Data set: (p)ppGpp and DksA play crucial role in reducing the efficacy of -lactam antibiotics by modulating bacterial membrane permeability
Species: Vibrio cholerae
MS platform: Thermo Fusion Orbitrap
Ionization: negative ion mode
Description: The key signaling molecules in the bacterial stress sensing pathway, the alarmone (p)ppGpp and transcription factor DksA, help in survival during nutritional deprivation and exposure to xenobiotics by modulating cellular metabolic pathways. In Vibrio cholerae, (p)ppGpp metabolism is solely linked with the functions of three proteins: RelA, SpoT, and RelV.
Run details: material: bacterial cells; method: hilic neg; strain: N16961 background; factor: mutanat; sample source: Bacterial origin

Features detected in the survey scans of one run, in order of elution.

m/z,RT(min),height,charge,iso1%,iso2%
318.720,4.24,2.6e4,-,-,-
257.819,4.24,2.1e4,-,-,-
242.790,4.24,1.9e4,-,-,-
314.726,4.24,1.9e4,-,-,-
146.966,4.24,1.5e4,-,-,-
109.041,4.24,1.4e4,-,-,-
688.383,4.24,1.3e4,-,-,-
542.515,4.24,1.1e4,-,-,-
137.918,4.24,1.1e4,-,-,-
704.358,4.24,1.0e4,-,-,-
486.554,4.24,8.9e3,-,-,-
121.944,4.24,8.9e3,-,-,-
554.495,4.24,8.6e3,-,-,-
343.199,4.24,8.5e3,-,-,-
96.922,4.24,8.3e3,-,-,-
326.188,4.24,7.8e3,-,-,-
388.658,4.24,7.4e3,-,-,-
130.957,4.24,7.0e3,-,-,-
560.487,4.24,6.9e3,-,-,-
166.860,4.24,6.4e3,-,-,-
165.022,4.24,6.1e3,-,-,-
336.095,4.24,6.0e3,-,-,-
158.939,4.24,6.0e3,-,-,-
393.119,4.24,5.9e3,-,-,-
429.915,4.24,5.7e3,-,-,-
710.350,4.24,5.4e3,-,-,-
988.108,4.24,5.2e3,-,-,-
258.764,4.27,5.8e4,-,-,-
94.925,4.27,5.1e4,-,-,-
118.931,4.27,3.9e4,-,-,-
408.627,4.27,2.3e4,-,-,-
240.793,4.27,1.7e4,-,-,-
464.588,4.27,1.5e4,-,-,-
556.492,4.27,1.4e4,-,-,-
222.030,4.27,1.3e4,-,-,-
390.655,4.27,1.3e4,-,-,-
320.717,4.27,1.2e4,-,-,-
425.920,4.27,1.2e4,-,-,-
614.451,4.27,1.2e4,-,-,-
404.632,4.27,1.1e4,-,-,-
392.080,4.27,1.0e4,-,-,-
427.917,4.27,9.8e3,-,-,-
674.407,4.27,9.8e3,-,-,-
168.858,4.27,9.1e3,-,-,-
692.378,4.27,8.8e3,-,-,-
464.015,4.27,8.8e3,-,-,-
370.235,4.27,8.5e3,-,-,-
986.112,4.27,8.2e3,-,-,-
634.420,4.27,7.6e3,-,-,-
524.544,4.27,7.2e3,-,-,-
153.030,4.27,7.0e3,-,-,-
702.360,4.27,6.9e3,-,-,-
302.746,4.27,6.2e3,-,-,-
115.921,4.27,6.1e3,-,-,-
522.547,4.27,6.0e3,-,-,-
343.742,4.27,6.0e3,-,-,-
283.786,4.27,5.9e3,-,-,-
970.137,4.27,5.9e3,-,-,-
350.948,4.27,5.7e3,-,-,-
316.723,4.30,3.7e4,-,-,-
390.082,4.30,2.9e4,-,-,-
482.560,4.30,2.2e4,-,-,-
406.630,4.30,2.2e4,-,-,-
336.692,4.30,2.0e4,-,-,-
480.562,4.30,1.8e4,-,-,-
540.518,4.30,1.5e4,-,-,-
466.585,4.30,1.4e4,-,-,-
392.653,4.30,1.3e4,-,-,-
196.073,4.30,1.2e4,-,-,-
468.582,4.30,1.1e4,-,-,-
359.716,4.30,9.4e3,-,-,-
706.355,4.30,9.1e3,-,-,-
618.445,4.30,8.6e3,-,-,-
708.352,4.30,8.2e3,-,-,-
478.565,4.30,8.0e3,-,-,-
672.410,4.30,7.5e3,-,-,-
990.106,4.30,7.2e3,-,-,-
686.386,4.30,7.0e3,-,-,-
290.841,4.30,6.6e3,-,-,-
178.037,4.30,6.0e3,-,-,-
466.012,4.30,5.9e3,-,-,-
162.978,4.30,5.7e3,-,-,-
507.581,4.30,5.6e3,-,-,-
526.542,4.30,5.0e3,-,-,-
127.001,4.33,5.8e4,-,-,-
238.004,4.33,4.3e4,1,12,38
330.700,4.33,3.8e4,-,-,-
248.033,4.33,3.0e4,-,-,-
690.381,4.33,1.4e4,-,-,-
484.557,4.33,1.4e4,-,-,-
229.119,4.33,1.4e4,-,-,-
188.046,4.33,1.3e4,-,-,-
246.073,4.33,1.3e4,-,-,-
558.489,4.33,1.2e4,-,-,-
273.084,4.33,1.2e4,-,-,-
262.759,4.33,1.1e4,-,-,-
232.059,4.33,8.0e3,-,-,-
277.015,4.33,7.8e3,-,-,-
259.816,4.33,7.7e3,-,-,-
394.650,4.33,7.1e3,-,-,-
380.889,4.33,6.8e3,-,-,-
187.038,4.33,6.0e3,-,-,-
544.513,4.33,6.0e3,-,-,-
398.131,4.33,5.5e3,-,-,-
600.474,4.33,5.1e3,-,-,-
184.831,4.36,2.5e4,-,-,-
294.179,4.36,1.1e4,-,-,-
187.047,4.36,1.0e4,-,-,-
144.045,4.36,1.0e4,-,-,-
326.110,4.36,8.7e3,-,-,-
300.086,4.36,8.5e3,-,-,-
85.004,4.36,6.0e3,-,-,-
354.106,4.39,3.5e4,1,20,-
232.083,4.39,1.3e4,-,-,-
186.829,4.39,7.9e3,-,-,-
372.988,4.39,5.9e3,-,-,-
298.157,4.39,5.7e3,-,-,-
132.030,4.42,2.3e4,-,-,-
229.083,4.42,1.1e4,-,-,-
213.013,4.42,8.7e3,-,-,-
211.997,4.42,8.7e3,-,-,-
227.961,4.42,6.9e3,-,-,-
228.987,4.42,6.7e3,-,-,-
287.125,4.42,5.9e3,-,-,-
267.233,4.42,5.6e3,-,-,-
344.183,4.42,5.3e3,-,-,-
201.968,4.45,4.6e4,-,-,-
281.036,4.45,3.4e4,-,-,-
349.125,4.45,2.9e4,-,-,-
308.099,4.45,2.1e4,-,-,-
185.994,4.45,2.1e4,-,-,-
411.127,4.45,1.8e4,-,-,-
203.965,4.45,1.7e4,-,-,-
173.082,4.45,1.6e4,-,-,-
164.012,4.45,1.5e4,-,-,-
513.149,4.45,1.2e4,-,-,-
226.012,4.45,9.7e3,-,-,-
689.721,4.45,8.2e3,-,-,-
148.048,4.45,7.2e3,-,-,-
166.078,4.45,6.5e3,-,-,-
200.174,4.45,6.5e3,-,-,-
187.991,4.45,6.0e3,-,-,-
159.066,4.48,1.1e4,-,-,-
72.009,4.48,7.5e3,-,-,-
617.786,4.48,7.2e3,-,-,-
599.815,4.48,7.0e3,-,-,-
673.747,4.48,6.3e3,-,-,-
765.651,4.48,5.6e3,-,-,-
653.745,4.48,5.1e3,-,-,-
190.043,4.48,5.1e3,-,-,-
262.049,4.51,3.3e4,1,16,-
469.921,4.51,2.2e4,-,-,-
413.976,4.51,1.6e4,-,-,-
539.859,4.51,1.2e4,-,-,-
691.719,4.51,1.2e4,-,-,-
451.950,4.51,1.1e4,-,-,-
581.809,4.51,9.6e3,-,-,-
378.017,4.51,6.3e3,-,-,-
675.745,4.51,6.0e3,-,-,-
342.106,4.51,5.5e3,-,-,-
300.009,4.51,5.3e3,-,-,-
117.056,4.51,5.1e3,-,-,-
145.014,4.54,5.3e4,-,-,-
465.926,4.54,4.6e4,1,14,107
217.119,4.54,3.8e4,-,-,-
216.036,4.54,3.2e4,-,-,-
135.030,4.54,2.1e4,-,-,-
439.978,4.54,1.9e4,-,-,-
541.856,4.54,1.8e4,-,-,-
367.049,4.54,1.5e4,-,-,-
242.052,4.54,1.4e4,-,-,-
489.906,4.54,1.4e4,-,-,-
152.986,4.54,1.3e4,-,-,-
649.713,4.54,1.2e4,2,42,-
487.908,4.54,1.0e4,-,-,-
441.976,4.54,9.7e3,-,-,-
577.815,4.54,9.7e3,-,-,-
900.878,4.54,8.8e3,-,-,-
394.994,4.54,8.7e3,-,-,-
383.036,4.54,6.2e3,-,-,-
448.049,4.54,6.0e3,-,-,-
230.063,4.54,5.9e3,-,-,-
429.950,4.57,3.5e4,-,-,-
505.879,4.57,3.5e4,1,13,38
431.947,4.57,2.9e4,-,-,-
503.882,4.57,2.7e4,-,-,-
677.065,4.57,1.6e4,-,-,-
447.164,4.57,1.6e4,-,-,-
464.023,4.57,1.4e4,-,-,-
715.039,4.57,1.2e4,-,-,-
415.973,4.57,1.2e4,-,-,-
659.111,4.57,7.8e3,-,-,-
561.841,4.57,7.3e3,-,-,-
165.069,4.57,7.1e3,-,-,-
790.969,4.57,5.7e3,-,-,-
974.811,4.57,5.4e3,-,-,-
565.836,4.57,5.3e3,-,-,-
360.012,4.57,5.0e3,-,-,-
220.083,4.60,3.2e4,-,-,-
449.952,4.60,1.4e4,-,-,-
485.119,4.60,9.7e3,-,-,-
333.122,4.60,8.1e3,-,-,-
433.944,4.60,8.1e3,-,-,-
131.093,4.60,7.7e3,-,-,-
679.080,4.60,6.8e3,-,-,-
302.007,4.60,5.7e3,-,-,-
344.135,4.60,5.0e3,-,-,-
214.049,4.63,4.9e4,1,10,-
340.043,4.63,2.9e4,-,-,-
280.104,4.63,2.3e4,-,-,-
451.135,4.63,2.0e4,-,-,-
579.812,4.63,1.4e4,-,-,-
310.151,4.63,8.6e3,-,-,-
628.172,4.63,7.3e3,-,-,-
351.178,4.63,6.3e3,-,-,-
400.146,4.63,5.2e3,-,-,-
640.093,4.63,5.1e3,-,-,-
204.020,4.66,4.7e4,-,-,-
413.179,4.66,1.9e4,-,-,-
206.017,4.66,1.7e4,-,-,-
357.001,4.66,1.3e4,-,-,-
566.160,4.66,9.6e3,-,-,-
679.062,4.66,8.1e3,-,-,-
604.135,4.66,6.7e3,-,-,-
216.088,4.66,6.3e3,-,-,-
283.350,4.66,6.1e3,-,-,-
303.050,4.69,4.1e4,-,-,-
131.084,4.69,1.5e4,-,-,-
198.075,4.69,1.2e4,-,-,-
342.040,4.69,1.1e4,-,-,-
288.157,4.69,1.1e4,-,-,-
898.881,4.69,1.0e4,-,-,-
299.138,4.69,8.8e3,-,-,-
822.951,4.69,7.7e3,-,-,-
525.068,4.69,7.3e3,-,-,-
280.828,4.69,7.1e3,-,-,-
204.058,4.69,7.0e3,-,-,-
786.974,4.69,6.9e3,-,-,-
468.927,4.69,6.7e3,-,-,-
313.079,4.69,6.0e3,-,-,-
212.090,4.72,1.8e4,-,-,-
462.148,4.72,9.9e3,-,-,-
826.946,4.72,7.0e3,-,-,-
93.034,4.72,6.1e3,-,-,-
772.998,4.72,5.7e3,-,-,-
613.792,4.72,5.6e3,-,-,-
338.109,4.74,3.3e4,1,17,-
512.000,4.74,1.7e4,-,-,-
585.932,4.74,1.0e4,-,-,-
304.838,4.74,8.7e3,-,-,-
532.003,4.74,7.4e3,-,-,-
441.752,4.74,7.2e3,-,-,-
332.162,4.74,6.8e3,-,-,-
264.885,4.74,6.6e3,-,-,-
228.144,4.74,6.3e3,-,-,-
419.013,4.74,5.4e3,-,-,-
190.952,4.77,5.5e4,-,-,-
474.044,4.77,4.8e4,1,16,40
257.028,4.77,3.0e4,-,-,-
174.978,4.77,2.9e4,-,-,-
547.976,4.77,2.3e4,-,-,-
549.974,4.77,2.3e4,-,-,-
192.949,4.77,1.6e4,-,-,-
277.861,4.77,1.4e4,-,-,-
160.061,4.77,1.4e4,-,-,-
201.997,4.77,8.4e3,-,-,-
513.997,4.77,8.0e3,-,-,-
310.958,4.77,7.9e3,-,-,-
587.929,4.77,7.6e3,-,-,-
496.025,4.77,7.3e3,-,-,-
286.070,4.77,6.6e3,-,-,-
346.935,4.77,6.4e3,-,-,-
286.866,4.77,6.4e3,-,-,-
340.814,4.77,6.1e3,-,-,-
623.906,4.77,6.0e3,-,-,-
488.021,4.77,5.6e3,-,-,-
438.067,4.80,4.2e4,1,16,-
228.908,4.80,2.4e4,-,-,-
279.858,4.80,1.3e4,-,-,-
238.937,4.80,1.2e4,-,-,-
297.083,4.80,1.2e4,-,-,-
683.203,4.80,1.1e4,-,-,-
217.971,4.80,9.0e3,-,-,-
476.023,4.80,8.9e3,-,-,-
230.905,4.80,8.1e3,-,-,-
422.093,4.80,8.1e3,-,-,-
214.996,4.80,7.4e3,-,-,-
534.000,4.80,6.0e3,-,-,-
661.862,4.80,5.8e3,-,-,-
752.018,4.80,5.7e3,-,-,-
154.975,4.80,5.1e3,-,-,-
478.039,4.83,1.1e4,-,-,-
224.166,4.83,7.4e3,-,-,-
721.159,4.83,6.4e3,-,-,-
150.042,4.86,5.1e4,-,-,-
364.088,4.86,2.7e4,1,14,-
149.045,4.86,2.6e4,-,-,-
133.015,4.86,1.4e4,-,-,-
282.141,4.86,1.1e4,-,-,-
753.013,4.86,1.1e4,-,-,-
282.025,4.86,9.7e3,-,-,-
368.044,4.86,8.9e3,-,-,-
587.158,4.86,6.7e3,-,-,-
329.005,4.86,5.8e3,-,-,-
111.009,4.86,5.6e3,-,-,-
675.086,4.89,4.5e4,1,26,64
639.109,4.89,3.8e4,1,21,35
603.133,4.89,3.3e4,-,-,-
749.018,4.89,2.2e4,1,40,102
350.072,4.89,2.0e4,-,-,-
625.197,4.89,1.9e4,-,-,-
611.182,4.89,1.6e4,-,-,-
713.042,4.89,1.5e4,-,-,-
623.135,4.89,6.8e3,-,-,-
701.109,4.89,5.0e3,-,-,-
528.135,4.92,3.3e4,1,22,-
328.090,4.92,3.0e4,-,-,-
602.068,4.92,1.8e4,-,-,-
811.227,4.92,1.2e4,-,-,-
453.994,4.92,1.1e4,-,-,-
677.998,4.92,1.1e4,-,-,-
450.007,4.92,1.0e4,-,-,-
824.949,4.92,9.8e3,-,-,-
566.091,4.92,8.8e3,-,-,-
733.044,4.92,8.2e3,-,-,-
604.065,4.92,7.9e3,-,-,-
424.005,4.92,7.6e3,-,-,-
749.933,4.92,6.0e3,-,-,-
305.047,4.95,5.5e4,-,-,-
243.062,4.95,4.2e4,-,-,-
345.080,4.95,3.7e4,-,-,-
310.070,4.95,2.6e4,-,-,-
319.058,4.95,1.9e4,-,-,-
304.054,4.95,1.8e4,-,-,-
218.103,4.95,1.8e4,-,-,-
412.091,4.95,1.6e4,-,-,-
676.001,4.95,1.4e4,-,-,-
395.988,4.95,1.4e4,-,-,-
304.063,4.95,1.3e4,-,-,-
392.997,4.95,1.2e4,-,-,-
363.120,4.95,1.1e4,-,-,-
376.020,4.95,9.2e3,-,-,-
525.882,4.95,9.0e3,-,-,-
350.051,4.95,8.1e3,-,-,-
563.838,4.95,7.6e3,-,-,-
491.903,4.95,6.7e3,-,-,-
169.062,4.95,6.7e3,-,-,-
601.812,4.95,5.3e3,-,-,-
178.037,4.95,5.1e3,-,-,-
173.057,4.98,3.5e4,-,-,-
135.031,4.98,3.1e4,-,-,-
155.010,4.98,2.4e4,-,-,-
258.064,4.98,1.4e4,-,-,-
232.083,4.98,1.1e4,-,-,-
615.789,4.98,1.1e4,-,-,-
414.088,4.98,1.0e4,-,-,-
543.853,4.98,1.0e4,-,-,-
154.037,4.98,7.3e3,-,-,-
378.017,4.98,6.4e3,-,-,-
231.028,4.98,5.0e3,-,-,-
542.771,5.01,1.3e4,-,-,-
401.026,5.01,1.3e4,-,-,-
343.020,5.01,1.2e4,-,-,-
158.939,5.01,5.6e3,-,-,-
392.909,5.04,2.4e4,-,-,-
320.973,5.04,2.3e4,-,-,-
468.838,5.04,1.8e4,-,-,-
303.002,5.04,1.4e4,-,-,-
450.867,5.04,9.1e3,-,-,-
470.836,5.04,8.5e3,-,-,-
540.774,5.04,8.5e3,-,-,-
378.770,5.04,8.0e3,-,-,-
152.996,5.04,7.5e3,-,-,-
338.817,5.04,6.8e3,-,-,-
396.903,5.04,6.3e3,-,-,-
406.949,5.04,5.6e3,-,-,-
318.976,5.07,5.9e4,-,-,-
274.141,5.07,2.7e4,-,-,-
201.124,5.07,2.1e4,-,-,-
394.906,5.07,1.7e4,-,-,-
377.086,5.07,1.7e4,-,-,-
466.841,5.07,1.3e4,-,-,-
292.050,5.07,1.3e4,-,-,-
452.864,5.07,1.1e4,-,-,-
415.220,5.07,1.0e4,-,-,-
376.935,5.07,1.0e4,-,-,-
230.067,5.07,1.0e4,-,-,-
526.797,5.07,7.1e3,-,-,-
616.704,5.07,6.8e3,-,-,-
544.768,5.07,6.7e3,-,-,-
435.270,5.07,6.6e3,-,-,-
378.932,5.07,6.5e3,-,-,-
171.006,5.07,6.3e3,-,-,-
618.701,5.07,5.8e3,-,-,-
304.999,5.07,5.6e3,-,-,-
127.076,5.07,5.6e3,-,-,-
375.249,5.07,5.4e3,-,-,-
158.127,5.07,5.1e3,-,-,-
298.177,5.10,2.0e4,-,-,-
468.582,5.10,1.4e4,-,-,-
